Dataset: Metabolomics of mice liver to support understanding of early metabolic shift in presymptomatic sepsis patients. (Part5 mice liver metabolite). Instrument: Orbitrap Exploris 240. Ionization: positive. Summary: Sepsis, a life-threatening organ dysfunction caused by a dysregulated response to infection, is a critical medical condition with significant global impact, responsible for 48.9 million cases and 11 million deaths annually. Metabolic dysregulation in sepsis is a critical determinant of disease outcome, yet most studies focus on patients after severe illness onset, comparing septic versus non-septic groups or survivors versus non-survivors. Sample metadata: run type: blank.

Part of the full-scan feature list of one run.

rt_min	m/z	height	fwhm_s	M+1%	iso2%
7.89	98.984	5.4e5	3	-	-
7.89	176.989	4.4e5	3	-	-
7.90	392.228	5.8e5	3	-	-
7.93	202.180	3.3e6	3	10	-
7.93	224.162	7.0e5	3	-	-
7.93	304.894	4.2e5	93	-	-
7.95	242.211	4.6e5	4	-	-
7.96	620.291	7.8e5	3	-	-
7.97	72.081	5.1e6	22	-	-
7.97	277.180	2.3e6	3	-	-
7.97	165.055	2.2e6	3	-	-
7.97	317.172	2.0e6	3	-	-
7.97	161.096	2.0e6	3	-	-
7.97	225.149	1.5e6	3	-	-
7.97	183.065	1.2e6	3	-	-
7.97	203.107	1.1e6	3	-	-
7.97	221.117	1.1e6	3	-	-
7.97	238.143	4.4e5	6	-	-
7.98	83.086	5.8e6	3	-	-
7.98	199.169	4.7e6	3	14	-
7.98	239.162	4.5e6	3	12	-
7.98	139.148	1.4e6	3	-	-
7.98	81.070	1.3e6	3	-	-
7.98	97.101	5.8e5	3	-	-
7.99	309.204	4.7e5	5	-	-
8.01	338.342	1.0e7	20	26	-
8.01	209.154	1.3e6	3	-	-
8.01	225.196	1.2e6	3	-	-
8.01	228.269	7.8e5	3	-	-
8.02	360.324	3.0e6	20	23	-
8.02	376.298	6.9e5	18	25	-
8.03	274.274	3.5e7	3	17	1
8.03	87.080	2.9e7	15	-	-
8.03	73.065	7.9e6	22	-	-
8.03	295.190	1.5e6	3	-	-
8.03	318.281	5.5e5	3	-	-
8.07	288.290	1.0e6	7	20	-
8.07	227.201	7.4e5	3	-	-
8.08	302.269	1.3e6	3	-	-
8.08	415.212	1.2e6	3	28	-
